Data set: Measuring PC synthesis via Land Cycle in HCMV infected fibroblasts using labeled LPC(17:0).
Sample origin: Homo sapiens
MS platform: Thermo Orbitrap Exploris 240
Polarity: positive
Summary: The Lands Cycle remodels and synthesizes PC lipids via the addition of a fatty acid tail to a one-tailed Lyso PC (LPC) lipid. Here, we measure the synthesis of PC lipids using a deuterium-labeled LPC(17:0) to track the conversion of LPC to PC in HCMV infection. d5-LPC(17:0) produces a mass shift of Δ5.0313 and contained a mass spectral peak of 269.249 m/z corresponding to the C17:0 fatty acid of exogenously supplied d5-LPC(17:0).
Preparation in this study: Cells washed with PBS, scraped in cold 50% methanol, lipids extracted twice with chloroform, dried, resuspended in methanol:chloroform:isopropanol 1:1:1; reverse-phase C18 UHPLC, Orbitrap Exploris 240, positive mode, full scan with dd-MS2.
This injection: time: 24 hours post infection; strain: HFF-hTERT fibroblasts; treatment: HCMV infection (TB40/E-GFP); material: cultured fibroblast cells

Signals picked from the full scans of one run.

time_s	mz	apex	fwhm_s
116	277.1794	1.3e5	8
116	221.1172	1.2e5	12
117	879.2107	8.2e5	23
117	531.2417	5.7e5	12
117	997.2591	4.1e5	9
117	1040.2820	3.7e5	14
117	333.1673	3.1e5	8
117	467.0738	2.8e5	13
117	232.0346	2.5e5	19
117	384.2954	2.2e5	8
117	293.1744	1.3e5	8
117	502.3851	1.3e5	10
117	484.2700	1.2e5	4
117	550.6077	9.2e4	3
118	425.3109	2.3e5	23
118	396.9197	1.5e5	31
118	639.1710	8.9e4	6
119	489.2434	5.8e5	12
119	996.2552	5.2e5	10
119	611.1851	3.7e5	5
119	568.1449	3.0e5	16
119	417.2247	2.3e5	6
119	698.2550	2.1e5	17
119	205.1223	1.2e5	11
119	369.1521	9.3e4	3
119	483.2919	4.7e5	5
119	501.3827	4.6e5	30
119	311.1296	3.9e5	9
119	379.2480	3.4e5	15
119	459.2521	1.8e5	8
119	498.3041	1.7e5	6
119	227.0402	1.6e5	11
119	477.1984	1.3e5	8
119	310.1335	1.3e5	9
119	309.2272	9.5e4	9
120	435.2145	7.7e5	8
120	259.1692	7.5e5	21
120	399.1779	2.1e5	16
120	482.3279	1.7e5	6
120	503.2592	1.5e5	4
120	458.2915	1.4e5	4
121	484.2879	7.8e5	8
121	488.2471	3.6e5	8
121	847.3510	3.1e5	13
121	454.2968	2.4e5	11
121	892.2668	2.2e5	4
121	456.3320	1.6e5	9
121	218.0189	1.5e5	28
121	952.2294	1.2e5	8
121	349.0611	1.2e5	6
121	461.2106	5.5e5	9
121	460.2140	1.6e5	8
121	815.4916	1.5e5	4
123	484.3631	2.1e5	6
123	533.2498	1.1e5	6
123	347.0644	7.8e5	31
123	375.0958	5.0e5	28
123	524.3749	4.6e5	7
123	880.2140	3.9e5	15
123	516.2225	3.1e5	11
123	339.1801	1.5e5	6
123	574.2646	1.4e5	14
124	449.1527	1.8e5	8
124	394.2222	1.3e5	3
124	219.0163	1.3e5	26
124	454.1083	1.5e5	4
125	761.1912	1.5e5	23
125	366.7211	1.1e5	3
125	483.3526	9.7e4	9
126	388.1001	1.4e5	11
128	486.2121	7.9e5	15
129	341.0655	5.3e5	26
129	1232.3256	1.8e5	9
129	462.2142	1.2e5	7
129	378.9999	1.0e5	7
130	441.2246	1.7e5	13
130	423.0477	5.1e5	12
130	559.4246	3.4e5	27
131	836.1877	5.3e5	14
131	359.0761	2.0e5	9
131	626.2344	1.1e5	4
131	1071.2531	2.8e5	10
131	209.1173	1.7e5	23
131	826.9309	1.3e5	6
131	688.1980	9.4e4	7
132	465.0321	1.9e5	11
133	249.1824	8.8e5	8
133	617.4662	3.0e5	14
133	1233.3264	1.6e5	9
133	688.1714	1.4e5	4
133	659.1152	1.4e5	5
134	284.2946	1.4e5	6
134	277.1797	1.3e5	15
135	723.2842	2.7e5	12
135	766.9748	2.3e5	5
135	493.1468	1.7e5	6
136	488.1913	7.3e5	16
136	711.0136	3.2e5	4
136	1039.3928	2.4e5	4
136	768.9724	3.6e5	3
137	1232.3265	2.4e5	6
138	602.1239	7.2e5	35
138	903.2681	4.9e5	11
138	797.0616	4.1e5	6
138	617.0910	3.1e5	4
138	787.0323	2.9e5	24
138	598.1711	8.1e5	16
138	1192.2193	3.1e5	4
138	637.2109	2.8e5	20
139	986.2091	6.2e5	21
139	875.2583	3.4e5	6
140	997.3729	4.0e5	4
140	235.1692	3.3e5	33
140	1022.2715	3.2e5	3
140	687.1684	3.2e5	26
140	624.2363	2.7e5	16
140	722.2802	6.4e5	31
140	1345.0974	3.1e5	4
141	1235.2017	8.1e5	31
141	338.2666	2.6e5	9
141	427.1386	7.7e5	24
141	623.1661	6.0e5	16
141	1179.2542	5.2e5	29
141	651.0570	4.7e5	28
141	445.1685	4.1e5	13
143	996.3704	6.5e5	14
143	709.0161	4.8e5	12
143	665.2423	3.1e5	28
143	1237.2112	6.0e5	26
143	1214.3133	5.3e5	21
143	608.1758	3.2e5	7
143	536.1655	2.3e5	18
144	471.1647	6.7e5	21
144	683.2160	4.1e5	3
144	307.2479	4.1e5	25
144	1285.1433	3.0e5	21
144	978.2440	2.7e5	9
144	435.2147	2.2e5	9
145	641.1952	4.6e5	11
145	379.2478	3.1e5	8
146	1215.3165	4.4e5	25
146	650.2229	2.6e5	21
146	658.0780	8.2e5	40
146	659.0717	7.8e5	13
146	874.2549	6.2e5	16
146	617.4662	3.2e5	5
146	1174.2977	3.1e5	6
147	674.5045	7.1e5	27
147	719.0445	5.9e5	14
147	715.0323	2.4e5	4
150	273.0910	8.1e5	41
150	732.5467	4.5e5	13
150	533.1437	4.0e5	23
150	709.0163	3.7e5	9
151	662.0895	8.5e5	19
151	777.0033	2.1e5	4
151	1221.2753	4.8e5	19
151	1287.1431	3.3e5	9
151	711.0142	2.7e5	8
151	245.0508	2.3e5	5
152	720.0469	2.3e5	8
153	304.2998	2.8e5	7
153	875.2584	2.7e5	22
153	293.1748	2.2e5	11
153	721.0428	2.0e5	5
154	1192.2192	4.2e5	24
154	1295.1726	3.5e5	26
155	663.0930	2.9e5	16
156	608.1760	3.0e5	15
156	489.1545	2.4e5	19
156	813.2024	3.0e5	10
156	399.1780	2.0e5	4
156	423.0480	1.9e5	9
156	211.1693	1.8e5	15
156	441.2249	1.8e5	19
157	729.0735	7.3e5	34
157	791.0443	4.5e5	9
157	1238.2158	4.0e5	29
157	1296.1749	3.3e5	4
157	859.0312	2.3e5	9
158	298.2740	2.3e5	8
158	1191.2157	5.3e5	32
158	277.1797	2.3e5	9
158	687.2014	2.0e5	18
158	1066.2967	1.6e5	4
158	536.1655	1.4e5	5
159	698.2541	2.7e5	12
159	1174.2975	2.5e5	11
159	781.0154	2.3e5	14
159	855.0200	2.1e5	14
160	676.2388	3.8e5	23
160	915.3264	2.4e5	25
161	555.1263	1.7e5	9
161	837.1912	3.7e5	18
161	787.0326	2.8e5	3
161	431.1236	2.2e5	5
161	311.1295	1.6e5	5
161	733.5490	1.5e5	4
161	428.1418	1.5e5	5
161	208.2060	1.4e5	13
162	660.0746	2.4e5	15
162	834.2395	2.0e5	6
162	1193.2197	2.0e5	11
162	1297.1762	1.3e5	9
163	914.3227	4.0e5	31
163	637.2110	3.2e5	17
163	551.1738	1.9e5	4
164	641.1041	1.4e5	12
164	1067.3006	1.4e5	15
164	361.0801	1.3e5	15
165	721.0421	2.2e5	11
165	1260.2197	2.7e5	18
165	793.0494	1.8e5	17
165	1305.1988	1.7e5	6
165	1287.1435	1.7e5	11
166	621.1730	4.1e5	9
166	730.0772	2.9e5	31
166	272.1070	1.6e5	7
166	484.2688	1.3e5	10
166	735.0911	1.2e5	16
167	668.1068	4.5e5	18
167	327.1415	1.1e5	13
167	789.0326	1.7e5	6
168	506.1809	1.5e5	13
168	733.5499	1.3e5	4
168	237.1849	2.7e5	13
168	790.5887	1.6e5	20
168	389.1116	1.5e5	8
169	684.0939	4.3e5	32
169	1261.2234	1.6e5	8
169	637.1906	1.0e5	4
169	219.1744	8.3e4	16
170	235.1692	3.6e5	49
170	769.1770	1.8e5	4
170	251.2005	9.1e4	19
170	849.0026	8.2e4	9
171	900.3073	1.1e5	11
171	356.2797	9.3e4	14
172	813.2063	1.6e5	13
172	783.0194	9.4e4	5
172	834.2400	1.6e5	17
172	333.3347	1.4e5	8
172	916.3293	1.0e5	8
172	404.2068	1.0e5	9
172	423.0475	9.6e4	16
172	688.1994	9.4e4	9
172	490.1708	9.2e4	9
173	478.3161	1.2e5	10
173	851.1586	8.3e4	6
173	282.9050	7.8e4	47
174	625.2375	1.5e5	4
174	766.9753	6.9e4	5
174	731.0800	6.5e4	7
175	381.1672	9.7e4	4
175	711.0138	9.5e4	11
175	332.3312	3.4e5	43
175	390.1701	2.4e5	35
175	807.1322	1.7e5	9
175	201.2043	1.0e5	33
176	296.2583	9.1e4	10
176	879.2106	6.5e4	9
177	803.0782	9.8e4	6
178	817.2208	8.8e4	14
179	798.0649	8.3e4	13
179	1424.3650	6.4e4	10
180	200.2009	4.7e5	37
180	796.5420	1.5e5	21
180	251.1431	1.2e5	16
180	840.5682	8.2e4	15
182	327.1743	7.4e4	16
182	429.3009	6.4e4	16
182	367.1669	9.3e4	10
183	293.2089	7.3e4	44
184	345.1849	4.4e5	41
184	486.2123	4.1e5	28
184	469.1857	2.0e5	26
184	752.5159	1.8e5	28
184	446.3053	6.2e4	16
184	473.3274	6.2e4	5
185	350.8925	7.4e4	70
186	346.1883	1.4e5	35
188	361.2222	4.0e5	27
188	708.4896	2.3e5	31
188	491.1675	1.3e5	25
188	1025.2811	9.2e4	25
188	374.3629	9.1e4	38
189	1027.2265	4.6e5	38
189	383.2042	3.4e5	25
189	665.4667	9.7e4	24
189	462.3425	7.9e4	15
189	267.1720	6.2e4	12
189	487.2156	1.3e5	23
190	1106.3653	1.0e5	12
190	1023.2746	8.6e5	30
190	664.4633	2.6e5	28
190	620.4371	2.4e5	29
190	259.1540	1.3e5	28
190	282.2791	1.2e5	53
190	638.2134	8.8e4	18
190	214.9176	7.4e4	47
191	642.1667	8.6e4	26
192	769.1753	1.5e5	14
192	417.3364	8.5e4	42
192	1029.2329	1.2e5	13
192	856.2815	7.5e4	8
193	637.2112	3.6e5	31
193	641.1632	2.4e5	32
193	621.4406	9.8e4	11
193	537.1658	7.2e4	50
193	848.6309	6.4e4	16
194	619.1807	1.4e5	18
194	577.4141	7.0e4	34
195	576.4109	2.4e5	33
197	399.2508	1.9e5	30
200	288.9220	1.4e5	125
201	371.1628	6.2e4	47
202	532.3845	1.6e5	32
211	468.3086	1.8e5	43
212	356.2796	1.3e5	14
214	876.1358	1.1e5	28
214	488.3583	8.6e4	31
215	790.2144	6.8e4	14
216	853.1290	1.3e5	38
216	849.1175	1.3e5	23
216	870.2970	4.6e5	43
216	860.1493	8.1e4	38
217	807.1323	2.7e5	40
217	769.1755	1.8e5	42
217	921.1166	1.2e5	23
218	789.2118	3.8e5	40
218	871.3001	2.5e5	41
218	859.1461	1.5e5	40
218	500.2773	9.6e4	47
218	277.2162	6.4e4	27
224	280.2635	1.4e5	36
226	1214.3131	3.4e5	35
229	1216.3198	1.0e5	43
229	298.2741	9.8e4	35
240	330.3367	1.3e5	48
241	495.3276	1.5e5	33
241	1220.2721	6.3e4	33
244	494.3242	5.5e5	45
244	856.2810	9.3e4	13
244	310.1590	6.1e4	27
245	623.3556	7.2e4	26
245	329.1596	1.2e5	23
246	404.2361	8.3e4	24
246	1219.2689	9.1e4	35
248	425.2146	2.6e5	25
248	522.3191	1.2e5	23
248	403.2328	3.6e5	23
248	504.3531	1.0e5	24
250	1000.1777	8.8e4	18
250	619.4035	7.9e4	18
250	1064.3460	6.6e4	10
251	1041.1586	1.1e5	24
251	1051.1876	1.0e5	21
251	1045.1712	1.2e5	14
251	1068.1788	9.2e4	23
252	618.4002	1.7e5	36
253	981.2537	3.1e5	21
253	482.3242	1.6e5	25
253	999.1743	1.4e5	18
253	549.2782	9.9e4	17
253	302.3054	9.0e4	19
253	987.7518	8.9e4	5
253	712.1955	6.5e4	9
253	526.2930	7.1e5	26
253	544.3398	5.2e5	23
253	1062.3390	2.5e5	17
253	385.2739	1.9e5	27
253	1254.3811	1.0e5	11
253	385.1785	8.7e4	18
254	520.3400	2.2e5	21
254	1174.2985	8.9e4	13
254	362.2773	7.9e4	23
254	569.3431	7.0e4	18
255	570.2566	1.2e5	23
255	581.3087	7.8e4	17
255	987.2506	6.5e4	17
256	524.2748	4.9e5	26
256	361.2738	3.4e5	26
256	548.2750	2.6e5	22
256	546.2567	2.3e5	23
256	568.3398	1.9e5	21
257	829.2535	1.7e5	14
257	833.2052	1.4e5	15
258	1406.3557	2.7e5	16
258	313.2738	2.2e5	26
258	372.1594	2.0e5	16
260	525.2783	1.5e5	23
260	323.2557	1.0e5	16
260	1237.2140	7.6e4	11
260	390.1702	1.2e5	14
260	688.5207	9.4e4	14
260	312.1828	7.1e4	20
261	1407.3594	2.5e5	14
261	321.2400	1.3e5	21
261	299.2581	9.2e4	20
261	1260.2212	6.4e4	9
